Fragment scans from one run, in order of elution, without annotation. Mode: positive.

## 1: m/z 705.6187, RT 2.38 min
mz = [184.077,185.078,86.096,703.582,546.488,564.534]
ab = [100,8,3,3,1,1]

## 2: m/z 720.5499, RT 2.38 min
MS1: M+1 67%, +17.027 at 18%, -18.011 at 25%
mz = [184.081,705.563,702.543,185.084,86.096,376.137,476.346,614.495,42.011,57.021]
ab = [100,32,26,7,5,5,5,5,2,2]

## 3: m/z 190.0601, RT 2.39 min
mz = [58.998,86.065,86.991,44.052,98.067,126.046,56.048,58.067,67.047,69.073]
ab = [100,75,75,50,50,50,25,25,25,25]

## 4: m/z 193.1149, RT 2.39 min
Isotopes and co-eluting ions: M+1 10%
mz = [122.075,175.098,81.045,193.113,107.064,42.036,54.036,134.073,59.050,78.035]
ab = [100,35,32,17,10,8,8,8,5,5]

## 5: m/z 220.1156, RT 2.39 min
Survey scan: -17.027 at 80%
mz = [157.080,130.068,185.080,145.084,147.081,81.050,84.046,159.103,203.098,85.011]
ab = [100,55,44,33,33,22,22,22,22,11]

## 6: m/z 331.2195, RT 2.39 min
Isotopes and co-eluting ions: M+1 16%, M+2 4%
mz = [210.195,268.186,286.195,251.158,97.013,314.192,95.086,81.071,225.142,137.044]
ab = [100,77,27,22,20,16,7,7,7,6]

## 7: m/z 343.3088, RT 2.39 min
mz = [210.193,268.183,240.245,286.197,251.155,314.192,97.013,95.089,225.144,234.195]
ab = [100,78,77,42,32,28,14,8,8,8]

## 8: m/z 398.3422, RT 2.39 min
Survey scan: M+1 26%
mz = [85.033,398.340,60.083,240.238,339.263,144.112,219.216,83.086,121.103,123.120]
ab = [100,43,20,6,6,5,5,3,3,3]

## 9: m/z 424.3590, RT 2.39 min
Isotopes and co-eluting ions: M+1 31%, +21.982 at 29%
mz = [85.030,424.358,60.082,398.343,69.072,81.073,111.123,123.116,137.138,275.225]
ab = [100,75,32,19,13,13,13,13,13,13]

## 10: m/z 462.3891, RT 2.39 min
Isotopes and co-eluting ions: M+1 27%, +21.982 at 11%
mz = [462.387,184.080,341.030,86.098,125.007,60.082,223.067,424.361,429.119,71.077]
ab = [100,52,19,16,16,10,6,6,6,3]

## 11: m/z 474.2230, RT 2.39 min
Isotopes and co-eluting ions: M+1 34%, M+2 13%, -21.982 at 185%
mz = [474.217,361.131,462.393,214.061,121.105,188.082,285.259,301.179,343.118,45.934]
ab = [100,88,15,9,6,6,6,6,6,3]

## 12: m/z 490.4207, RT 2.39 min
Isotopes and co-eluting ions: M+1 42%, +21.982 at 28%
mz = [490.423,474.235,86.098,361.141,426.218,133.090,184.081,56.993,60.088,89.059]
ab = [100,25,11,11,11,7,7,4,4,4]

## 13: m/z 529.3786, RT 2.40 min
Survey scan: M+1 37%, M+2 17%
mz = [122.076,408.311,340.304,529.380,81.047,126.043,490.430,42.035,333.350,407.060]
ab = [100,17,5,5,4,4,4,3,3,3]

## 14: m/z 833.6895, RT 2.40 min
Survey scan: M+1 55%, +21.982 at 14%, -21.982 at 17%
mz = [184.081,833.680,122.073,408.303,815.681,47.983,125.003,355.099,185.078,193.928]
ab = [100,64,8,6,6,4,4,4,2,2]

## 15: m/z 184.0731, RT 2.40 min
mz = [101.955,104.109,71.076,77.043,83.064,86.099,98.987,111.063,120.052,55.959]
ab = [100,100,50,50,50,50,50,50,50,25]

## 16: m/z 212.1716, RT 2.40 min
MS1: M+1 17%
mz = [45.034,55.052,119.061,170.086,56.962,75.046,76.912,81.073,83.090,89.062]
ab = [100,100,100,100,50,50,50,50,50,50]

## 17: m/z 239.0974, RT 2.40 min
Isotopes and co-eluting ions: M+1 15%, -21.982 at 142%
mz = [98.979,56.966,95.066,105.070,110.060,126.054,152.871,157.020,165.018,188.140]
ab = [100,25,25,25,25,25,25,25,25,25]

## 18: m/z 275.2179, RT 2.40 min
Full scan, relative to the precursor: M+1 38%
mz = [84.042,88.075,98.975,57.071,58.073,73.998,81.064,100.040,106.064,140.077]
ab = [100,100,100,50,50,50,50,50,50,50]

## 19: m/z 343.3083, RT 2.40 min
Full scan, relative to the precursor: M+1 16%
mz = [240.241,183.188,83.085,116.079,175.117,55.055,57.071,58.068,70.061,95.088]
ab = [100,6,4,4,4,2,2,2,2,2]

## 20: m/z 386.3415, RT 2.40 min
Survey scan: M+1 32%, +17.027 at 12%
mz = [85.029,386.340,240.241,136.072,60.084,99.118,327.271,95.088,57.069,71.092]
ab = [100,42,24,19,14,14,14,9,5,5]

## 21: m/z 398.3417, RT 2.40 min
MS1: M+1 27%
mz = [85.032,398.346,60.082,339.270,237.227,219.214,255.169,386.334,95.089,97.102]
ab = [100,36,20,9,5,3,3,3,2,2]

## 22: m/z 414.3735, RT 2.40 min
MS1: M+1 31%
mz = [85.032,414.377,60.081,355.303,398.349,144.112,81.074,95.093,97.103,123.120]
ab = [100,89,18,13,7,4,3,3,3,3]

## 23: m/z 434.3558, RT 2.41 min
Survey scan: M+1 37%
mz = [434.355,414.374,125.003,184.076,85.033,86.102,60.083,355.308,56.890,67.056]
ab = [100,78,32,32,24,24,16,16,8,8]

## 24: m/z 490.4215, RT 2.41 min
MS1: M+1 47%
mz = [490.420,86.099,184.081,125.000,426.224,434.226,434.372,60.088,70.055,153.078]
ab = [100,12,12,8,8,8,8,4,4,4]

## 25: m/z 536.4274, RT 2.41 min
mz = [281.061,536.430,415.052,503.125,184.080,147.070,490.417,341.030,221.095,223.074]
ab = [100,43,38,30,27,25,18,15,11,11]

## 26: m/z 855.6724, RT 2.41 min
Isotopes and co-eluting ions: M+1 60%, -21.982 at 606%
mz = [281.061,415.044,536.433,184.085,207.147,503.131,640.297,770.538,796.580,237.067]
ab = [100,100,100,67,67,67,67,67,67,33]

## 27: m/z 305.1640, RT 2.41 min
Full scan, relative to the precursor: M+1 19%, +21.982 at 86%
mz = [104.059,86.100,146.067,98.068,173.052,288.196,42.985,56.049,61.016,136.071]
ab = [100,80,60,40,40,40,20,20,20,20]

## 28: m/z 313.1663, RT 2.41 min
mz = [120.083,91.056,103.055,136.066,141.091,166.085,241.213,256.104,313.167,56.960]
ab = [100,11,11,8,5,5,5,5,5,3]

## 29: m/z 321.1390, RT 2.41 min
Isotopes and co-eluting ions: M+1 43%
mz = [120.088,61.011,89.925,103.057,131.059,150.036,170.192,234.839,248.960,260.842]
ab = [100,50,50,50,50,50,50,50,50,50]

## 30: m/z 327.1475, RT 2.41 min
mz = [98.986,196.174,214.061,254.077,80.974,124.091,166.099,54.999,57.071,70.030]
ab = [100,10,10,10,6,6,6,3,3,3]

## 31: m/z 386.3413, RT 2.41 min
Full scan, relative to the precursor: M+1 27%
mz = [85.030,386.337,144.109,327.272,60.082,67.057,98.983,136.061,71.084,101.076]
ab = [100,32,12,12,8,8,8,8,4,4]

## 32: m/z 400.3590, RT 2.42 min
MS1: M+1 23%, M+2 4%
mz = [85.030,400.357,341.282,60.083,144.106,239.246,95.088,71.086,57.071]
ab = [100,38,11,11,4,3,2,1,1]

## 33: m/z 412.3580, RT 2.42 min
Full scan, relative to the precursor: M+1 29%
mz = [85.029,400.357,412.360,341.287,353.285,60.084,239.238,83.087,95.089,97.103]
ab = [100,67,34,10,10,7,7,5,5,5]

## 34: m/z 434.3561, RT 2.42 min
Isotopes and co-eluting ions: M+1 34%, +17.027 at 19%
mz = [434.358,184.082,86.099,125.003,60.081,85.030,376.190,56.012,123.981,166.058]
ab = [100,24,14,14,8,8,6,3,3,3]

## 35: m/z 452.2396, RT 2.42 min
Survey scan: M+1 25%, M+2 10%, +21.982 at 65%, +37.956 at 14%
mz = [120.081,279.185,434.355,132.106,146.067,174.064,280.273,104.058,121.955,136.066]
ab = [100,27,11,8,8,8,8,6,6,6]

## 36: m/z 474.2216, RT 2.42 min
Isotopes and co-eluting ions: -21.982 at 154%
mz = [474.217,361.142,120.086,188.069,214.059,285.264,315.129,81.072,96.048,136.064]
ab = [100,45,18,12,12,12,12,6,6,6]

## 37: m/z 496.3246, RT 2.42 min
mz = [184.078,474.223,339.312,355.287,361.134,452.387,478.321,496.323,86.099,111.069]
ab = [100,19,13,13,13,13,13,13,6,6]

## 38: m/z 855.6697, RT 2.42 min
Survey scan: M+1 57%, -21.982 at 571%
mz = [184.082,796.588,496.458,353.134,467.286,496.242,603.381,617.355,754.542,770.515]
ab = [100,100,50,25,25,25,25,25,25,25]

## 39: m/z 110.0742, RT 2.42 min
mz = [56.052,66.036,67.045,93.049,50.901,81.045,82.070,83.063,85.923,104.941]
ab = [100,100,100,100,50,50,50,50,50,50]

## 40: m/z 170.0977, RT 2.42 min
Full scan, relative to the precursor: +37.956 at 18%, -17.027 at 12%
mz = [110.075,83.062,93.047,134.063,82.054,153.047,56.051,81.045,143.066,89.043]
ab = [100,54,28,15,9,9,7,7,7,5]

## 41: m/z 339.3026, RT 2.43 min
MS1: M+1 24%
mz = [120.081,83.086,55.057,95.088,97.101,104.055,110.081,149.137,339.299,56.048]
ab = [100,76,57,57,57,57,57,57,57,38]

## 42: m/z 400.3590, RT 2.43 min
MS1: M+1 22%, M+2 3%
mz = [85.030,400.360,60.082,341.285,239.246,144.104]
ab = [100,40,10,10,3,2]

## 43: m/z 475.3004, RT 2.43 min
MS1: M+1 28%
mz = [400.360,85.032,341.285,155.014,339.299,60.080,177.040,193.037,239.249,71.090]
ab = [100,52,23,14,14,9,9,9,9,6]

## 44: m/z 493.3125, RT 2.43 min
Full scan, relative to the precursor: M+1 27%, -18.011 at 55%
mz = [339.299,155.012,95.089,137.005,475.298,81.072,97.099,98.989,109.104,111.120]
ab = [100,25,7,5,5,4,4,4,4,4]

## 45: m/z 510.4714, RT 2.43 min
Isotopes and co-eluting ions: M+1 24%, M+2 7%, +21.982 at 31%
mz = [510.471,339.307,85.030,475.307,155.021,184.091,60.082,121.103,168.216,211.047]
ab = [100,90,18,18,11,11,7,7,7,7]

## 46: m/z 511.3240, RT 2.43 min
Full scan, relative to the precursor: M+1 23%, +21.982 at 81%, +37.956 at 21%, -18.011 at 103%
mz = [339.302,155.018,475.307,265.264,98.986,109.105,173.033,247.251,95.085,67.057]
ab = [100,10,5,4,2,2,2,2,2,1]

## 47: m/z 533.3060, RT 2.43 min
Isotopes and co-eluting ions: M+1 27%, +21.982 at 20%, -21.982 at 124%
mz = [533.310,339.302,195.010,441.253,176.997,515.300,269.052,98.988,361.286,379.309]
ab = [100,31,31,8,6,6,4,2,2,2]

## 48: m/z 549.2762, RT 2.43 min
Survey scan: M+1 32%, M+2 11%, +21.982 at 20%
mz = [457.222,533.303,549.279,100.077,176.999,195.010,269.052,293.760,339.302,475.237]
ab = [100,53,49,10,10,10,10,10,10,10]

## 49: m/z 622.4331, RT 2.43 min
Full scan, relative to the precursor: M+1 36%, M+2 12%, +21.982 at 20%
mz = [184.078,284.102,457.234,84.957,133.840,163.176,181.969,229.081,246.778,324.830]
ab = [100,6,6,3,3,3,3,3,3,3]

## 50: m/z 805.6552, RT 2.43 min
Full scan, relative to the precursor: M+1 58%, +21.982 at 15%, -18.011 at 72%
mz = [184.080,805.654,622.440,294.961,787.625,66.049,77.906,79.105,86.099,159.810]
ab = [100,52,11,4,4,2,2,2,2,2]

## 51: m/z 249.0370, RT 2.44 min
mz = [70.067,98.979,146.067,57.035,62.072,81.048,91.994,94.067,102.041,106.064]
ab = [100,100,100,50,50,50,50,50,50,50]

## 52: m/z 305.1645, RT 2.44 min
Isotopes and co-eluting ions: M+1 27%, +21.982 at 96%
mz = [104.055,86.102,146.067,56.055,85.984,98.063,48.941,61.022,91.057,104.998]
ab = [100,34,27,20,13,13,7,7,7,7]

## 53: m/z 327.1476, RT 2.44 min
mz = [98.986,214.059,61.012,80.976,122.073,154.088,196.178,215.035,251.055,50.024]
ab = [100,14,10,10,10,10,10,10,10,5]

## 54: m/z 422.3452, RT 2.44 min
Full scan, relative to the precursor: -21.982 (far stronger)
mz = [85.030,110.073,179.118,184.080,253.010,81.069,82.871,98.960,135.087,136.062]
ab = [100,67,67,67,67,33,33,33,33,33]

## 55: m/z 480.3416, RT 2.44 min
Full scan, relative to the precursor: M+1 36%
mz = [480.336,339.265,86.102,184.085,262.153,308.308,60.077,67.055,79.054,85.033]
ab = [100,54,21,21,21,21,11,11,11,11]

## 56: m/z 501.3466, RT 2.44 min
mz = [122.076,380.281,40.048,60.063,103.107,136.064,160.117,175.882,252.925,271.003]
ab = [100,34,8,8,8,8,8,8,8,8]

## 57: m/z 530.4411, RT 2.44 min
mz = [122.076,530.435,123.080,409.306,60.082,85.029,96.054,408.317,471.317,44.984]
ab = [100,91,25,20,10,10,10,10,10,5]

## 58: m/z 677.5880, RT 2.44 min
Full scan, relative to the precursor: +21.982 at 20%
mz = [184.078,677.581,530.451,122.073,125.002,471.320,60.083,81.035,86.103,168.036]
ab = [100,17,7,4,4,4,2,2,2,2]

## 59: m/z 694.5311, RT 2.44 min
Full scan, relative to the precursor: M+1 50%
mz = [184.080,694.532,677.592,363.313,468.326,71.919,92.919,104.097,189.889,221.005]
ab = [100,43,23,11,11,6,6,6,6,6]

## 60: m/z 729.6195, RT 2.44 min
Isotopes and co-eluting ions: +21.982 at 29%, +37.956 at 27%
mz = [184.080,694.539,644.429,670.517,86.104,86.916,175.791,178.858,232.862,262.807]
ab = [100,9,6,6,3,3,3,3,3,3]

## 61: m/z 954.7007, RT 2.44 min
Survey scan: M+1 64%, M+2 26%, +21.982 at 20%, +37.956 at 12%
mz = [954.702,184.083,729.620,823.619,84.907,86.095,141.121,146.076,173.064,303.293]
ab = [100,51,51,34,17,17,17,17,17,17]

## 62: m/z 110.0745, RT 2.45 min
mz = [83.063,93.047,56.052,66.036,81.050,82.054,41.029,46.989,49.027,53.983]
ab = [100,67,33,33,33,33,29,29,29,29]

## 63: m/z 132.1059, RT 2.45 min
mz = [44.051,77.041,62.931,115.059,41.040,56.050,69.068,86.102,93.051,42.032]
ab = [100,80,60,60,40,40,40,40,40,20]

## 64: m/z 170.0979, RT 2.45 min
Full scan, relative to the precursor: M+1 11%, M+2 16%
mz = [110.075,83.062,93.046,56.050,134.066,81.047,82.054,143.066,116.052,66.033]
ab = [100,67,32,7,6,6,6,6,4,3]

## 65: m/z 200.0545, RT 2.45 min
mz = [98.978,110.075,154.046,54.987,83.066,119.076,170.071,56.968,57.075,69.048]
ab = [100,10,10,7,7,7,7,3,3,3]

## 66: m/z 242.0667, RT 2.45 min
mz = [154.046,98.975,119.073,70.033,112.052,141.013,142.164,87.038,101.957,110.026]
ab = [100,16,16,10,10,10,10,5,5,5]

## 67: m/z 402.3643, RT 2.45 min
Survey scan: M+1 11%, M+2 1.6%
mz = [85.030,402.370,86.034,136.066,342.283,343.284,60.083,87.035,154.053,241.246]
ab = [100,78,48,26,14,14,9,9,9,9]

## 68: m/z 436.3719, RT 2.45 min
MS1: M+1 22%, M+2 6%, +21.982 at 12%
mz = [436.366,125.002,184.083,86.098,60.082,402.361,402.189,85.029,98.985,136.061]
ab = [100,22,17,17,7,6,3,2,2,2]

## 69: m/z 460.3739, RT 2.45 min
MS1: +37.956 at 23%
mz = [436.372,460.376,125.007,86.100,184.083,375.179,401.280,89.063,136.066,158.033]
ab = [100,59,26,19,19,19,13,6,6,6]

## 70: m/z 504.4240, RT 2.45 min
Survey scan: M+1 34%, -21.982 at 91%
mz = [85.028,107.087,121.109,132.092,136.069,151.061,339.061,414.097,445.354,460.376]
ab = [100,67,67,67,67,67,67,67,67,67]

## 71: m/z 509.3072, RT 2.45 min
mz = [337.293,504.428,104.110,169.160,184.080,44.024,47.948,80.952,81.066,86.105]
ab = [100,35,23,23,23,12,12,12,12,12]

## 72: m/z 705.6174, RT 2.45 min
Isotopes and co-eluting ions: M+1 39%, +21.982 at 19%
mz = [184.080,705.616,185.082,86.099,509.386]
ab = [100,16,3,2,2]

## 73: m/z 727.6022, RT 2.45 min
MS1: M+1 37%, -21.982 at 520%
mz = [727.605,184.080,668.531,705.628,544.526,86.102,146.983,172.961,177.085,185.090]
ab = [100,74,35,26,11,5,3,3,3,3]

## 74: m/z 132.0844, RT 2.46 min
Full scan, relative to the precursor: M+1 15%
mz = [117.062,62.928,44.053,51.023,77.040,40.068,43.057,59.069,68.052,69.075]
ab = [100,80,40,40,40,20,20,20,20,20]

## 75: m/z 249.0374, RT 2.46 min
mz = [98.980,114.071,75.029,124.066,136.067,159.006,177.021,188.997,193.070,217.068]
ab = [100,100,33,33,33,33,33,33,33,33]

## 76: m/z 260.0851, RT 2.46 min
mz = [260.082,98.979,242.076,136.926,150.055,164.064,171.013,214.102,56.968,57.071]
ab = [100,45,34,23,23,23,23,23,11,11]

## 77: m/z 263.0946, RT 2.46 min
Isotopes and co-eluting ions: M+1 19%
mz = [132.014,174.044,86.009,130.069,158.089,136.069,176.056,100.025,117.061,118.069]
ab = [100,54,48,16,10,9,7,6,6,6]

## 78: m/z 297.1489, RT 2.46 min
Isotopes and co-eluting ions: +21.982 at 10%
mz = [174.016,136.067,238.106,124.094,132.082,144.048,121.081,122.075,123.083,55.045]
ab = [100,80,80,60,60,60,40,40,40,20]

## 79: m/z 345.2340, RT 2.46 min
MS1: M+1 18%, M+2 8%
mz = [136.064,210.087,224.211,282.210,300.217,88.024,97.013,123.080,265.170,328.208]
ab = [100,60,39,12,12,8,8,8,8,8]

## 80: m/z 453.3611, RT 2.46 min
mz = [453.362,398.340,435.348,85.033,136.067,60.082,237.233,322.270,339.260,137.064]
ab = [100,79,73,42,14,10,10,10,10,7]

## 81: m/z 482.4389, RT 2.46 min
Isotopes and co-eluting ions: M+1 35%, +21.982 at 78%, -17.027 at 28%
mz = [482.445,453.362,85.032,136.067,423.368,435.360,60.083,71.088,101.093,133.095]
ab = [100,57,39,15,15,15,8,8,8,8]

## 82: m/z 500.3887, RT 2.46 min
mz = [311.272,482.433,86.096,136.071,219.228,121.098,125.853,191.990,203.244,285.905]
ab = [100,60,40,40,40,20,20,20,20,20]

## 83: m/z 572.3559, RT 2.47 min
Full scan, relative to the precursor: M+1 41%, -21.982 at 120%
mz = [184.080,314.292,367.294,396.141,513.276,86.096,118.141,136.062,146.983,239.181]
ab = [100,24,24,24,24,12,12,12,12,12]

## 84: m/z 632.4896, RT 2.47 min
mz = [184.078,136.062,89.065,102.871,159.118,260.277,297.983,331.931,334.172,349.024]
ab = [100,50,25,25,25,25,25,25,25,25]

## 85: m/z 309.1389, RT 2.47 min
mz = [136.064,128.058,174.062,91.059,100.043,146.071,50.989,59.049,110.980,111.090]
ab = [100,57,31,12,12,12,6,6,6,6]

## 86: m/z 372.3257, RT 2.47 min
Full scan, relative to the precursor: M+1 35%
mz = [85.030,372.324,60.082,313.249,136.064,211.209,71.088,101.061,128.061,144.112]
ab = [100,18,8,6,3,3,2,2,2,2]

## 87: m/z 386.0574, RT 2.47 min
mz = [85.029,136.067,60.082,327.267,372.324,95.089,97.105,144.105,225.237,313.246]
ab = [100,61,12,10,9,5,5,3,3,3]

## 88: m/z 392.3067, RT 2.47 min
mz = [136.067,44.051,386.348,150.031,85.030,149.033,168.043,327.269,69.894,71.081]
ab = [100,98,56,42,28,28,28,28,14,14]

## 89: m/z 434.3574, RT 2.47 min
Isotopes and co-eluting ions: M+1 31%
mz = [434.358,125.002,184.081,86.098,60.083,166.069,71.076,98.986,69.070,95.088]
ab = [100,24,16,15,5,2,2,1,1,1]

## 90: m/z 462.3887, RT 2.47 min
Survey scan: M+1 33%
mz = [462.387,434.358,184.078,125.002,86.098,341.023,136.064,60.082,56.051,71.075]
ab = [100,65,32,22,17,10,9,5,3,3]

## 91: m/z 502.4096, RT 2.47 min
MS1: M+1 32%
mz = [502.403,462.402,122.075,85.032,123.080,147.121,313.281,60.086,67.057,91.055]
ab = [100,43,32,31,9,9,9,6,6,6]

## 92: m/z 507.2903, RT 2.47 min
mz = [507.295,502.413,195.016,313.283,86.099,105.111,184.072,221.055,343.165,489.273]
ab = [100,99,40,40,27,27,27,27,27,27]

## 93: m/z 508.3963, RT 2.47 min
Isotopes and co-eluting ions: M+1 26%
mz = [508.397,104.110,240.108,60.081,86.100,181.028,184.081,125.002,195.006,344.181]
ab = [100,23,7,4,4,4,4,3,3,3]

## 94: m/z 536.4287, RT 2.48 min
mz = [281.059,536.430,508.400,415.058,104.112,147.071,341.036,503.122,184.085,221.093]
ab = [100,96,32,28,24,21,15,12,9,9]

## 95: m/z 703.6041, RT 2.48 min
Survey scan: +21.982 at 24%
mz = [184.081,703.595,536.420,185.086,685.590]
ab = [100,12,2,1,1]

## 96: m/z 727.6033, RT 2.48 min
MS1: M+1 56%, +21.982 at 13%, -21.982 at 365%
mz = [184.078,727.602,703.595,668.517,86.102,544.549,283.039,414.234,685.605,725.359]
ab = [100,74,44,27,8,8,6,6,6,6]

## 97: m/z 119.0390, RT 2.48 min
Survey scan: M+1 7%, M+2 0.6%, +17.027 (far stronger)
mz = [92.028,65.018,119.042,40.018,67.032,59.049,77.013,41.028,53.016,58.051]
ab = [100,81,44,18,18,12,12,6,6,6]

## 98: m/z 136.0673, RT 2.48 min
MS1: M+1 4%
mz = [119.039,136.067,92.028,94.044,67.031,109.055,65.016,82.043]
ab = [100,39,16,7,5,3,3,1]

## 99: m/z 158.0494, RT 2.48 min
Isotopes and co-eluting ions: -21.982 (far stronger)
mz = [119.039,136.067,92.027,94.042,65.015,67.030,109.055,130.072,55.030]
ab = [100,40,15,9,5,4,4,3,1]

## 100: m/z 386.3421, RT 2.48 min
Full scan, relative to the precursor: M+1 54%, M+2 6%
mz = [85.030,386.345,136.069,60.084,327.271,130.068,109.104,119.038,225.230,71.090]
ab = [100,39,35,17,14,8,6,6,6,3]

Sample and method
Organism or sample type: Homo sapiens
MS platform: ABI Sciex 6600 TripleTOF
Run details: strain: MCF-7; genotype: YEATS9 knockdown; material: breast cancer cells; chromatography: Reversed phase; ACQUITY UPLC BEH Amide (100 x 2.1mm,1.7um); sample source: MCF-7 cell
Data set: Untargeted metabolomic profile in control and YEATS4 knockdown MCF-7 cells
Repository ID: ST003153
